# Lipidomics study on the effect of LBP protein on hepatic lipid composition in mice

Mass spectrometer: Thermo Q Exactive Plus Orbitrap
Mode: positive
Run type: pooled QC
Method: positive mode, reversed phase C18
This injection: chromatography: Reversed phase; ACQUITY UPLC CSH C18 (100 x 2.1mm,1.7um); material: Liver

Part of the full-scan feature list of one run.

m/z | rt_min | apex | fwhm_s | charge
208.3077 | 13.13 | 2.2e6 | 6 | 2
787.5868 | 13.13 | 1.9e6 | 15 | -
208.5572 | 13.13 | 1.9e6 | 6 | 2
873.2701 | 13.13 | 1.6e6 | 6 | -
874.2701 | 13.13 | 1.6e6 | 8 | 1
208.0640 | 13.13 | 1.4e6 | 6 | -
208.3141 | 13.13 | 1.2e6 | 5 | 2
1295.3689 | 13.13 | 1.2e6 | 6 | 1
834.3355 | 13.13 | 1.1e6 | 5 | -
834.1491 | 13.13 | 1.1e6 | 8 | -
208.5636 | 13.13 | 1.0e6 | 5 | -
644.5983 | 13.13 | 9.2e5 | 6 | 1
834.1685 | 13.13 | 9.1e5 | 5 | -
1294.3692 | 13.13 | 8.1e5 | 5 | -
268.9794 | 13.13 | 8.0e5 | 6 | -
648.5961 | 13.13 | 6.9e5 | 6 | -
299.0629 | 13.13 | 6.1e5 | 5 | -
631.5685 | 13.13 | 5.9e5 | 5 | -
587.4254 | 13.13 | 4.6e5 | 6 | -
766.6591 | 13.15 | 8.8e6 | 15 | 1
653.5512 | 13.15 | 1.5e6 | 6 | -
548.4609 | 13.15 | 1.4e6 | 7 | 1
831.6704 | 13.15 | 8.8e5 | 16 | -
622.6165 | 13.15 | 8.4e5 | 6 | 1
679.5659 | 13.15 | 6.5e5 | 6 | -
467.3752 | 13.15 | 5.2e5 | 13 | -
205.0868 | 13.15 | 4.8e5 | 12 | -
226.9525 | 13.15 | 4.7e5 | 24 | -
680.5864 | 13.17 | 4.2e6 | 7 | 1
685.5413 | 13.17 | 2.7e6 | 7 | 1
618.5833 | 13.17 | 1.1e6 | 7 | 1
708.6174 | 13.17 | 1.0e6 | 7 | 1
852.6882 | 13.17 | 7.5e5 | 8 | 1
701.5153 | 13.17 | 5.0e5 | 6 | -
674.6098 | 13.17 | 4.4e5 | 9 | -
772.6181 | 13.19 | 4.8e6 | 15 | 1
596.6006 | 13.19 | 1.4e6 | 7 | 1
719.5628 | 13.19 | 9.6e5 | 6 | 1
836.7375 | 13.19 | 9.2e5 | 15 | 1
714.6073 | 13.19 | 7.7e5 | 6 | 1
850.7522 | 13.19 | 7.2e5 | 15 | -
493.3909 | 13.19 | 4.6e5 | 15 | 1
695.5628 | 13.22 | 2.5e6 | 7 | 1
596.5468 | 13.22 | 1.1e6 | 6 | 1
788.5879 | 13.22 | 9.7e5 | 13 | -
918.6991 | 13.22 | 6.5e5 | 7 | 1
711.5618 | 13.22 | 5.4e5 | 7 | 1
856.6817 | 13.22 | 4.6e5 | 7 | -
666.6432 | 13.24 | 2.5e6 | 7 | 1
690.6066 | 13.24 | 2.0e6 | 7 | 1
688.6252 | 13.24 | 1.6e6 | 8 | 1
706.6024 | 13.24 | 1.3e6 | 7 | 1
820.6678 | 13.24 | 9.5e5 | 7 | -
798.6848 | 13.24 | 6.1e5 | 7 | 1
807.6879 | 13.24 | 5.1e5 | 10 | -
797.6305 | 13.26 | 3.2e6 | 12 | 1
792.6752 | 13.26 | 2.8e6 | 14 | 1
624.6327 | 13.26 | 8.1e5 | 8 | 1
820.7064 | 13.26 | 6.7e5 | 14 | 1
813.6038 | 13.26 | 6.2e5 | 12 | 1
648.6327 | 13.26 | 6.1e5 | 7 | 1
672.5724 | 13.26 | 5.8e5 | 7 | 1
288.9232 | 13.26 | 5.1e5 | 26 | -
808.6757 | 13.26 | 4.3e5 | 5 | -
508.5479 | 13.28 | 1.2e7 | 7 | 1
634.6170 | 13.28 | 1.0e7 | 7 | 1
656.5990 | 13.28 | 9.8e6 | 7 | 1
616.6062 | 13.28 | 3.7e6 | 7 | 1
640.6275 | 13.28 | 3.0e6 | 7 | 1
609.6690 | 13.28 | 2.7e6 | 7 | 1
595.6535 | 13.28 | 2.6e6 | 7 | 1
669.5468 | 13.28 | 2.3e6 | 7 | 1
664.5912 | 13.28 | 2.1e6 | 7 | 1
662.6096 | 13.28 | 1.6e6 | 8 | 1
530.5300 | 13.28 | 1.0e6 | 7 | 1
735.7381 | 13.28 | 9.1e5 | 7 | 1
721.7221 | 13.28 | 8.7e5 | 7 | 1
552.5858 | 13.28 | 5.2e5 | 7 | -
566.6013 | 13.28 | 5.1e5 | 7 | -
522.4460 | 13.31 | 7.8e5 | 7 | 1
267.2120 | 13.33 | 2.6e6 | 7 | 1
1114.3617 | 13.33 | 4.3e5 | 6 | 1
608.6012 | 13.35 | 1.3e7 | 7 | 1
630.5834 | 13.35 | 1.2e7 | 7 | 1
590.5902 | 13.35 | 5.6e6 | 7 | 1
548.5430 | 13.35 | 5.3e6 | 6 | 1
695.7066 | 13.35 | 1.2e6 | 7 | 1
709.7223 | 13.35 | 1.1e6 | 7 | 1
570.5250 | 13.35 | 8.3e5 | 6 | -
652.6386 | 13.35 | 6.2e5 | 6 | -
647.5607 | 13.38 | 6.0e5 | 8 | -
870.6995 | 13.40 | 8.5e5 | 8 | 1
750.4107 | 13.40 | 4.7e5 | 8 | 1
820.6675 | 13.42 | 1.0e7 | 7 | 1
798.6857 | 13.42 | 8.7e6 | 7 | 1
803.7040 | 13.42 | 3.3e6 | 7 | 1
830.7114 | 13.42 | 1.9e6 | 5 | 1
818.6672 | 13.42 | 1.8e6 | 7 | 1
780.6744 | 13.42 | 1.5e6 | 7 | 1
852.6937 | 13.42 | 1.2e6 | 7 | 1
825.6861 | 13.42 | 6.2e5 | 5 | -
764.5780 | 13.42 | 6.2e5 | 15 | 1
836.6421 | 13.42 | 6.1e5 | 5 | -
577.5203 | 13.44 | 1.1e6 | 7 | 1
679.5680 | 13.44 | 6.9e5 | 5 | -
760.6250 | 13.44 | 5.8e5 | 9 | 1
634.6171 | 13.47 | 6.0e6 | 7 | 1
656.5983 | 13.47 | 4.7e6 | 7 | 1
616.6066 | 13.47 | 2.1e6 | 7 | 1
603.5357 | 13.47 | 2.0e6 | 8 | 1
841.7205 | 13.47 | 1.7e6 | 8 | 1
653.5515 | 13.47 | 6.7e5 | 5 | -
563.5421 | 13.47 | 5.7e5 | 8 | -
579.5374 | 13.49 | 1.3e7 | 6 | 1
1216.0715 | 13.49 | 4.4e6 | 6 | 1
765.5261 | 13.49 | 2.8e6 | 6 | 1
974.7542 | 13.49 | 2.3e6 | 6 | 1
996.7370 | 13.49 | 1.4e6 | 6 | 1
269.2275 | 13.51 | 9.2e6 | 6 | 1
635.5048 | 13.51 | 4.1e6 | 6 | 1
642.6055 | 13.51 | 3.7e6 | 4 | 1
313.2749 | 13.51 | 3.5e6 | 8 | 1
771.6088 | 13.51 | 3.5e6 | 6 | -
844.6833 | 13.51 | 2.0e6 | 16 | 1
1242.0876 | 13.51 | 1.8e6 | 6 | 1
876.8045 | 13.51 | 1.5e6 | 8 | 1
1023.6998 | 13.51 | 1.4e6 | 8 | 1
1051.7337 | 13.51 | 1.3e6 | 6 | -
597.5485 | 13.51 | 1.0e6 | 6 | -
874.7913 | 13.51 | 9.2e5 | 8 | 1
828.6904 | 13.51 | 6.8e5 | 13 | 1
814.6795 | 13.51 | 5.5e5 | 5 | -
902.8186 | 13.51 | 5.4e5 | 8 | 1
645.4940 | 13.51 | 4.7e5 | 5 | -
788.6197 | 13.51 | 4.5e5 | 13 | -
577.4282 | 13.51 | 4.5e5 | 5 | -
716.6220 | 13.51 | 4.4e5 | 6 | 1
808.5854 | 13.51 | 4.2e5 | 19 | -
894.6987 | 13.53 | 6.0e6 | 6 | 1
1046.7771 | 13.53 | 3.1e6 | 8 | 1
1434.2269 | 13.53 | 3.1e6 | 4 | 1
1018.7456 | 13.53 | 2.6e6 | 8 | 1
690.6060 | 13.53 | 1.8e6 | 6 | 1
916.6814 | 13.53 | 8.9e5 | 5 | -
695.5626 | 13.53 | 7.6e5 | 5 | -
868.6692 | 13.53 | 6.4e5 | 12 | 2
847.7277 | 13.53 | 6.3e5 | 5 | 1
826.6905 | 13.53 | 5.3e5 | 9 | 2
973.6617 | 13.53 | 4.7e5 | 14 | -
671.5620 | 13.55 | 1.0e7 | 9 | 1
203.9225 | 13.55 | 6.3e6 | 6 | 2
204.1732 | 13.55 | 3.4e6 | 6 | -
209.4178 | 13.55 | 1.2e6 | 8 | -
806.5743 | 13.55 | 1.1e6 | 12 | -
301.5477 | 13.55 | 7.5e5 | 12 | -
209.6687 | 13.55 | 7.1e5 | 5 | -
935.6533 | 13.55 | 7.1e5 | 10 | 1
419.3176 | 13.55 | 6.5e5 | 17 | -
876.6561 | 13.55 | 5.6e5 | 9 | 2
853.6594 | 13.57 | 7.8e6 | 8 | 1
341.3064 | 13.57 | 5.7e6 | 9 | 1
339.2906 | 13.57 | 5.6e6 | 8 | 1
1630.3990 | 13.57 | 5.5e6 | 6 | 1
1460.2411 | 13.57 | 5.1e6 | 6 | 1
203.9286 | 13.57 | 4.8e6 | 6 | 2
605.5532 | 13.57 | 4.8e6 | 9 | 1
1245.0340 | 13.57 | 2.7e6 | 5 | 2
1486.2574 | 13.57 | 2.6e6 | 6 | 1
694.6378 | 13.57 | 2.5e6 | 9 | 1
631.5687 | 13.57 | 2.3e6 | 8 | 1
204.1793 | 13.57 | 2.3e6 | 6 | -
694.6011 | 13.57 | 1.9e6 | 6 | 1
367.3221 | 13.57 | 1.9e6 | 8 | 1
687.5365 | 13.57 | 1.8e6 | 8 | 1
1652.3780 | 13.57 | 1.6e6 | 5 | 1
842.6618 | 13.57 | 1.3e6 | 8 | 2
301.5419 | 13.57 | 1.1e6 | 8 | -
1234.5451 | 13.57 | 1.0e6 | 5 | 2
209.4242 | 13.57 | 9.2e5 | 6 | -
915.6279 | 13.57 | 8.9e5 | 10 | 1
649.5793 | 13.57 | 8.5e5 | 6 | 1
834.6776 | 13.57 | 7.3e5 | 8 | 2
761.5906 | 13.57 | 5.9e5 | 9 | -
686.2052 | 13.57 | 4.4e5 | 89 | -
905.6729 | 13.59 | 2.7e6 | 10 | 1
838.1874 | 13.59 | 2.6e6 | 8 | 1
1268.1008 | 13.59 | 2.1e6 | 10 | 1
1294.1172 | 13.59 | 1.6e6 | 6 | 1
623.5646 | 13.59 | 1.5e6 | 6 | 1
806.6910 | 13.59 | 8.7e5 | 7 | 1
722.6314 | 13.59 | 6.6e5 | 5 | 1
899.6548 | 13.59 | 5.9e5 | 13 | 1
427.3288 | 13.59 | 5.7e5 | 9 | -
957.6338 | 13.59 | 5.2e5 | 9 | -
699.5557 | 13.59 | 4.8e5 | 9 | -
293.2122 | 13.59 | 4.5e5 | 89 | -
661.5199 | 13.62 | 3.6e6 | 9 | 1
811.6459 | 13.62 | 8.5e5 | 14 | 1
872.1799 | 13.62 | 5.0e5 | 8 | -
713.5341 | 13.62 | 4.9e5 | 9 | -
